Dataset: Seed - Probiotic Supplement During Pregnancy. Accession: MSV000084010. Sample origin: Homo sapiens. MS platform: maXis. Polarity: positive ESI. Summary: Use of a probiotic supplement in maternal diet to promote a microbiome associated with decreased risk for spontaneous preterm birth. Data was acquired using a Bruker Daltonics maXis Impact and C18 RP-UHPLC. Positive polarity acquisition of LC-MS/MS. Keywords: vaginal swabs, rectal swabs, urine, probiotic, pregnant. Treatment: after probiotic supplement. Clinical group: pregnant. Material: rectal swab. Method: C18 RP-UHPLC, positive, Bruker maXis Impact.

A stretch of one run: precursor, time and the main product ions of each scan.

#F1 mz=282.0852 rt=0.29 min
Product m/z = 85.0269,97.0262,127.0360,143.0168,145.0155,155.0164,156.0171,161.0269,167.0171,173.0280,183.0479,185.0269,192.0534,203.0380,216.1213,221.0472,244.1159,262.1260
intensity = 191,317,248,870,227,999,263,364,471,532,273,491,185,397,492,190,292,280

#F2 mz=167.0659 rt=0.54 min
Product m/z = 84.9571,91.0521,93.0665,103.0527,104.0548,120.0785,121.0796
intensity = 128,85,53,654,79,999,83

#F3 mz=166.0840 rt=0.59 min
Product m/z = 77.0375,79.0515,84.9579,91.0475,93.0665,102.0443,103.0525,104.0544,105.0428,107.0445,118.0646,120.0786,121.0834
intensity = 31,53,150,44,66,43,831,99,52,49,46,999,145

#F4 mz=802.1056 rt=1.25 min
Product m/z = 181.0814,182.0845,183.0963,644.0095,645.0076
intensity = 999,113,257,87,19

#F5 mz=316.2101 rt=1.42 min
Product m/z = 84.9592,85.0632,99.0404,102.0900,105.0321,106.0340,115.0369,149.0575,150.0591,159.0633,176.0869,216.1212,217.1234,316.2070
intensity = 38,47,107,49,366,55,46,999,157,266,109,516,43,107

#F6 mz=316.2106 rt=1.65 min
Product m/z = 81.0688,84.0792,85.0628,99.0419,102.0882,105.0313,106.0345,115.0373,123.1131,149.0575,150.0584,159.0639,160.0675,176.0901,177.0930,216.1211,217.1237,316.2108
intensity = 52,53,70,192,57,464,103,71,51,999,71,544,41,247,49,919,76,247

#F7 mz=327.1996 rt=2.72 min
Product m/z = 89.0578,90.0638,91.0635,133.0838,134.0878,160.9959,177.1094,325.1696
intensity = 999,32,42,494,41,32,155,50

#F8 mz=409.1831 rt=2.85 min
Product m/z = 241.1403,268.0736,323.1143,347.1783,391.1938,392.1983,407.1828,409.1833
intensity = 15,13,14,13,182,22,60,999

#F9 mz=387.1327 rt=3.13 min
Product m/z = 123.0799,139.0035,153.0204,157.0155,177.0196,195.0323,196.0345,209.1513,213.0419,214.0439,215.0399,231.0521,232.0554,247.0228,249.0630,258.1357,385.2142,387.1290
intensity = 25,25,52,38,27,400,59,27,999,95,24,898,79,42,346,48,29,69

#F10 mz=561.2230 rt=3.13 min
Product m/z = 195.0304,213.0423,214.0468,231.0530,232.0559,249.0663,250.0693,267.1577,335.1107,335.1508,337.1036,337.1599,338.1100,369.1208,387.1327,388.1354,389.1368,405.1441
intensity = 58,612,61,588,52,420,35,21,20,24,444,26,80,21,999,211,33,29

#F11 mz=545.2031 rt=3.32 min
Product m/z = 87.0431,89.0584,90.0619,117.0889,131.0682,133.0846,134.0872,175.0943,177.1106,181.0479,221.1374,247.0973,283.1501,307.1498,309.0928,337.1068,383.1451,545.2024
intensity = 39,764,32,33,43,999,49,43,307,56,51,47,39,59,26,70,65,866

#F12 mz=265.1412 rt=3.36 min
Product m/z = 91.0540,95.0855,96.0455,97.1007,105.0318,107.0835,125.0946,129.0689,133.0985,135.0763,157.0638,159.0805,184.0502,189.0957,248.1331,249.1091,249.1464,265.1412
intensity = 62,49,68,94,177,95,87,135,65,56,63,136,52,52,63,51,96,999

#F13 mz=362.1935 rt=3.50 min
Product m/z = 85.0278,89.0583,156.0740,160.9911,181.0301,189.0437,233.0695,234.0798,240.1146,243.0913,251.0824,277.1014,307.1512,314.2341,337.6738,359.6877,360.1883,362.1929
intensity = 22,40,21,25,28,54,28,27,27,23,22,29,42,28,32,102,45,999

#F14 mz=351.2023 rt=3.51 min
Product m/z = 89.0593,97.0280,105.0690,133.0867,143.0002,167.0691,177.1120,182.0602,193.0421,201.0096,203.0673,205.0892,275.0552,291.1939,293.0663,293.1345,333.1683,349.1664
intensity = 775,414,346,999,182,510,720,234,228,193,187,180,258,187,258,281,402,825

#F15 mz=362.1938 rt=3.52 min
Product m/z = 100.9890,121.0981,207.0795,229.0763,360.1719,362.1942
intensity = 122,132,123,122,197,999

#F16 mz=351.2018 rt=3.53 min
Product m/z = 95.0860,167.0699,273.1312,349.1660
intensity = 219,290,163,999

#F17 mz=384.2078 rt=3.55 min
Product m/z = 89.0591,105.0341,105.0697,111.0452,149.0586,167.0699,195.1021,211.0655,211.0962,233.0700,251.0908,267.1223,277.0965,365.1570,381.1930,381.7000,382.1972,384.2072
intensity = 16,16,15,14,32,16,22,13,14,21,12,27,16,13,19,71,23,999

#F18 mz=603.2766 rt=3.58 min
Product m/z = 209.0501,227.0598,228.0635,245.0708,246.0738,263.0820,264.0854,281.0931,395.2060,415.1680,416.1708,417.1711,419.1611,433.1788
intensity = 19,384,34,410,38,318,33,16,11,999,200,38,10,25

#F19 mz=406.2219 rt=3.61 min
Product m/z = 89.0586,133.0879,145.0190,167.0741,189.0431,207.0551,218.1037,227.0592,227.1078,233.0723,251.0831,259.0910,277.0967,349.1621,391.2151,403.2163,403.7125,406.2213
intensity = 16,9,13,6,16,6,15,9,6,19,9,7,8,6,16,19,32,999

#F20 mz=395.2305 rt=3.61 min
Product m/z = 89.0583,131.0712,133.0850,134.0887,151.0387,167.0699,177.1141,178.0624,181.0896,209.0491,221.1436,233.0763,289.1124,375.2079,377.2036,392.2100,393.1905,393.2260
intensity = 900,81,999,79,160,84,313,93,74,66,116,64,69,110,76,92,424,250

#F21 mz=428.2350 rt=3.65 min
Product m/z = 89.0581,111.0415,133.0864,174.0729,177.1134,189.0430,196.0882,207.0523,233.0718,262.1263,425.2263,425.7272,426.2348,428.2347
intensity = 6,6,7,6,10,8,7,6,15,5,42,21,11,999

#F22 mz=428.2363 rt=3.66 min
Product m/z = 89.0570,133.0856,144.0770,217.0628,229.0616,232.0728,233.0666,240.1145,241.1248,251.0773,257.0713,277.1010,425.2262,425.2513,425.7233,426.2191,426.2507,428.2361
intensity = 21,15,17,13,12,16,13,15,12,9,10,10,46,44,46,19,22,999

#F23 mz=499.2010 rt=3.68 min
Product m/z = 123.0453,225.1458,259.1006,261.1142,283.1538,284.1603,291.1222,337.1047,493.2679,493.7724,496.2554,497.1848,499.1991
intensity = 37,43,43,84,87,35,79,39,102,51,51,460,999

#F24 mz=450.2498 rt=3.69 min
Product m/z = 133.0872,225.1494,233.0721,240.1137,277.1002,321.1274,425.7306,447.2383,447.7431,448.2469,450.2492
intensity = 8,12,8,6,11,6,6,45,34,13,999

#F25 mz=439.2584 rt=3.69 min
Product m/z = 89.0589,90.0633,102.0659,133.0855,144.0780,166.0898,177.1120,178.1191,181.0488,199.0967,211.0679,217.1096,221.1450,225.1443,261.1342,347.1727,435.2206,437.2552
intensity = 999,53,54,924,162,103,602,56,52,60,52,71,122,110,66,95,54,428

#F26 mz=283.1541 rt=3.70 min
Product m/z = 107.0495,127.1130,137.0246,167.0318,184.1696,281.1396,281.1753,283.1534
intensity = 65,57,47,62,220,84,150,999

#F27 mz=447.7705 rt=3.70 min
Product m/z = 89.0590,133.0866,161.0611,166.0904,177.1097,189.0444,196.0848,213.0694,225.1443,233.0726,235.0878,237.1448,267.0872,277.1004,278.0873,353.1156,425.2289,433.2558
intensity = 945,999,364,302,541,447,411,317,313,588,306,411,329,878,341,341,764,341

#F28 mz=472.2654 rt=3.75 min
Product m/z = 89.0595,105.0335,133.0859,149.0605,150.0641,194.9771,212.9863,220.9926,233.0812,239.0028,261.1122,263.1288,265.0188,265.1460,266.0217,283.0300,316.0083,472.2642
intensity = 85,196,106,999,105,69,62,134,156,108,90,113,303,73,48,273,60,562

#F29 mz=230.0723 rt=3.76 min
Product m/z = 77.0381,100.9910,105.0336,106.0371,117.0011,145.0180,147.9840,149.0603,150.0642,160.9921,161.9957,163.0281,165.9954,179.0029,180.0052,184.0057,197.0139,215.0247
intensity = 103,69,818,47,69,138,185,306,35,999,68,80,91,833,64,45,532,214

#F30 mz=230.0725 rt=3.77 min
Product m/z = 77.0382,100.9906,105.0336,106.0375,117.0018,145.0186,147.9841,149.0607,160.9922,161.9955,163.0285,165.9948,179.0032,180.0071,184.0062,197.0141,198.0181,215.0252
intensity = 90,82,848,67,56,120,153,262,999,87,69,110,825,54,61,580,42,280

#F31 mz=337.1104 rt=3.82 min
Product m/z = 81.0330,95.0493,153.0971,160.9942,179.0013,197.0114,211.0630,219.1003,221.0813,235.0930,237.1145,251.1284,317.1777,321.1721,335.1149,335.1870,337.1094
intensity = 59,53,47,81,73,114,48,50,276,83,62,151,61,64,54,999,404

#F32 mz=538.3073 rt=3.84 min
Product m/z = 89.0600,133.0869,233.0800,331.1593,337.1110,477.2531,478.2515,535.2961,535.8030,536.2975,538.3073
intensity = 13,13,6,5,7,17,5,19,11,10,999

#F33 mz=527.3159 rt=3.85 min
Product m/z = 89.0593,131.0880,133.0861,144.0764,166.0927,177.1138,221.1391,222.1446,233.0837,277.1094,279.1402,305.1407,319.1562,321.1764,323.1861,479.2607,524.2762,525.3058
intensity = 371,212,999,539,155,763,218,107,234,96,95,106,195,121,111,131,131,262

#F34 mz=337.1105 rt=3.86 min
Product m/z = 109.0692,120.0800,121.0650,137.0621,160.9899,179.0031,221.0824,233.0801,279.1642,335.0851,335.1893,337.1115
intensity = 20,20,27,19,44,24,70,24,45,23,999,189

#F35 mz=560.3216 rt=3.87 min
Product m/z = 89.0593,133.0869,177.1152,235.0977,337.1113,351.1874,351.2206,557.3129,557.8159,558.3148,560.3213
intensity = 7,5,6,7,6,8,7,11,9,5,999

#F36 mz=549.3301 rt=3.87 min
Product m/z = 87.0436,89.0595,133.0870,134.0912,144.0774,166.0909,177.1138,221.1420,233.0818,233.1198,265.1670,267.1667,305.1381,337.1100,337.2026,338.1144,471.1881,546.2969
intensity = 43,430,535,65,233,67,360,89,132,70,49,48,66,999,46,197,52,66

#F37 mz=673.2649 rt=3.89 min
Product m/z = 151.0408,177.0912,181.0515,182.0554,184.0773,199.0637,311.0867,325.0978,331.1574,333.0712,335.1867,343.1078,361.1717,363.1844,365.1430,365.1942,366.1470,367.2171
intensity = 86,48,999,116,32,48,60,72,53,156,58,59,32,40,167,59,39,45

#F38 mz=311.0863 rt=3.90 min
Product m/z = 92.0496,93.0542,108.0447,109.0480,127.0509,141.0544,154.0624,155.0698,156.0127,156.0781,157.0151,157.0502,157.0810,173.0600,218.0259,230.0834,245.1065,311.0857
intensity = 198,17,410,25,33,38,105,66,366,999,24,22,65,89,86,50,113,151

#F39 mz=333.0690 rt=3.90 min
Product m/z = 92.0498,97.0998,135.1188,149.0619,160.9901,197.0175,225.0596,235.1008,317.1761,333.0675
intensity = 83,80,95,143,176,125,101,84,82,999

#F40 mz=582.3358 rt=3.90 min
Product m/z = 80.0542,89.0596,102.0676,124.0806,133.0871,144.0793,155.0999,166.0908,177.1136,277.1088,278.1126,579.3236,579.3682,579.8253,580.3253,582.3348
intensity = 6,22,9,11,40,7,7,6,18,62,6,19,6,12,5,999

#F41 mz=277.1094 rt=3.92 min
Product m/z = 105.0333,105.0687,122.0518,129.0700,135.0813,155.0374,161.0561,173.0570,191.0574,277.1099
intensity = 53,66,43,53,43,71,105,70,110,999

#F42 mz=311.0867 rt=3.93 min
Product m/z = 92.0495,108.0449,141.0533,154.0620,155.0391,155.0703,156.0126,156.0782,157.0132,157.0810,173.0556,191.0603,209.0708,218.0262,230.0837,245.1057,309.1721,311.0861
intensity = 169,343,37,90,87,64,325,999,34,57,117,62,30,100,59,113,42,127

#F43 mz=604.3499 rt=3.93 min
Product m/z = 89.0599,102.0680,124.0820,133.0861,146.0941,155.1006,177.1144,277.1066,337.1116,365.1423,601.3405,601.8404,602.3347,604.3491
intensity = 26,15,15,32,8,8,19,15,10,7,15,11,5,999

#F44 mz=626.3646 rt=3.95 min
Product m/z = 133.0868,144.0791,177.1140,316.1216,335.1921,393.9789,476.0034,478.0016,479.0007,541.0213,542.0262,559.0378,622.0498,623.0467,623.3530,623.8576,624.0500,626.3645
intensity = 26,8,7,9,12,9,6,8,11,49,10,14,11,359,22,7,101,999

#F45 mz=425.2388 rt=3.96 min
Product m/z = 89.0599,90.0662,102.0671,107.0507,133.0674,133.0875,144.0768,177.1152,189.0484,215.0658,221.1380,233.0763,235.1039,249.1528,277.1031,349.1743,393.2164,423.2430
intensity = 911,130,133,136,186,603,219,311,176,127,117,280,125,185,290,121,268,999

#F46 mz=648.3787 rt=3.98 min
Product m/z = 80.0549,89.0598,102.0689,124.0812,133.0867,155.1025,177.1155,221.1406,332.1159,333.1418,335.1938,337.1147,337.2021,351.2277,645.3697,645.8729,646.3782,648.3785
intensity = 6,33,10,12,53,12,13,8,6,5,17,22,6,6,17,8,9,999

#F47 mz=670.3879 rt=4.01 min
Product m/z = 80.0542,87.0395,89.0590,102.0682,124.0821,131.0723,133.0863,146.0937,155.0989,177.1137,188.1028,339.1265,351.1477,369.2293,667.3818,667.8849,668.3607,670.3881
intensity = 13,13,81,30,24,10,105,19,24,57,9,11,8,10,16,16,11,999

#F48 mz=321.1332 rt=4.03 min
Product m/z = 97.0638,107.0865,123.0415,131.0871,141.0880,149.0605,229.0756,305.1754,319.1474,319.1888,321.1320
intensity = 92,45,74,46,60,59,38,82,89,49,999

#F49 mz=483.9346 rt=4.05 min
Product m/z = 89.0585,102.0667,124.0799,133.0847,144.0780,166.0904,177.1106,221.1347,233.0729,249.0442,262.1234,393.2126,437.2382,481.2498,481.2854,481.9303,482.2643,483.9353
intensity = 119,69,56,197,56,41,66,35,48,35,50,34,46,88,108,268,232,999

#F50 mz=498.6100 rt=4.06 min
Product m/z = 89.0575,133.0858,149.0605,204.0688,233.0708,234.0850,240.1103,251.0772,262.1234,277.0981,289.1386,291.1590,481.9304,482.2670,496.2766,496.6056,496.9406,498.6092
intensity = 36,66,21,18,45,19,18,19,22,31,24,28,32,34,20,276,120,999

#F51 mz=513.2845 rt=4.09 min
Product m/z = 89.0591,133.0836,177.1122,181.0504,207.0636,218.0973,232.0691,232.1288,233.0773,251.0838,277.0968,289.1380,323.0836,496.5991,496.9260,511.2767,511.6118,513.2841
intensity = 18,104,36,23,19,29,17,17,60,17,20,16,24,28,18,197,142,999

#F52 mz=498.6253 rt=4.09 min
Product m/z = 87.0431,89.0579,93.0689,107.0465,124.0781,133.0848,166.0861,177.1101,221.1337,233.0731,271.0935,286.1462,287.1292,289.1400,291.1588,463.2556,496.2860,496.6004
intensity = 286,957,170,140,328,999,168,597,187,544,165,152,181,284,178,204,247,173

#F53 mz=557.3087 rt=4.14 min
Product m/z = 80.0526,89.0585,124.0788,133.0843,144.0741,146.0907,166.0886,177.1103,215.0594,233.0712,277.0962,347.1821,349.1953,554.3332,555.2277,555.3076,555.6358,557.3083
intensity = 18,23,21,75,13,13,25,49,15,18,14,17,27,13,14,90,99,999

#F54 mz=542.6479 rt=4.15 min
Product m/z = 87.0399,89.0588,102.0640,124.0802,133.0843,144.0750,177.1105,221.1369,233.0759,303.1212,335.1866,337.1037,393.2114,481.2632,482.2795,499.1636,539.3167,540.6307
intensity = 238,950,293,508,844,533,549,299,531,214,313,999,380,289,189,417,177,279

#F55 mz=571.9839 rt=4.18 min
Product m/z = 73.0271,87.0418,89.0577,102.0648,124.0779,133.0831,144.0748,166.0870,177.1096,188.1039,221.1389,233.0728,337.1007,365.1362,569.3138,569.9774,570.3062,571.9830
intensity = 34,58,138,105,120,280,169,92,178,37,34,39,39,94,62,109,115,999

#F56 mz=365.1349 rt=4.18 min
Product m/z = 107.0838,109.0621,117.0688,139.0333,147.0789,178.9950,195.0969,247.1294,249.1468,253.0729,267.1545,307.1458,319.1877,331.1822,349.1974,363.1772,363.2108,365.1351
intensity = 120,249,115,110,116,116,187,151,566,130,198,110,112,108,133,647,999,552

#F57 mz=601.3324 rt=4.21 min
Product m/z = 89.0579,102.0648,124.0782,133.0832,144.0726,166.0881,177.1081,217.0783,218.0809,221.1337,233.0714,335.1813,423.1631,481.2606,599.2542,599.3256,599.6596,601.3299
intensity = 184,48,52,269,68,86,139,848,53,54,55,81,52,47,87,131,62,999

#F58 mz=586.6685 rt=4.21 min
Product m/z = 89.0581,133.0822,177.1097,211.0606,215.1252,217.0788,218.0798,229.0722,241.0723,247.0891,305.0912,335.1797,365.1323,391.2049,411.1717,413.1833,431.1952,584.3651
intensity = 94,136,148,112,87,999,168,147,67,141,94,112,72,78,143,100,80,68

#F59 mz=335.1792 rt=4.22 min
Product m/z = 137.0564,165.1280,211.0576,237.0863,237.1092,249.1372,265.0961,297.0700,307.1443,320.1781,333.1622,333.1959,335.1783
intensity = 8,7,9,8,10,8,9,12,8,14,34,23,999

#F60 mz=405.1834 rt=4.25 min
Product m/z = 125.0545,125.0937,143.0702,157.0813,165.0903,171.1003,189.1084,199.0904,205.1169,217.0994,227.1222,228.1261,231.1222,233.0716,335.1762,387.2002,403.1982,405.1838
intensity = 125,104,45,43,41,82,49,99,47,38,178,53,48,40,57,62,89,999
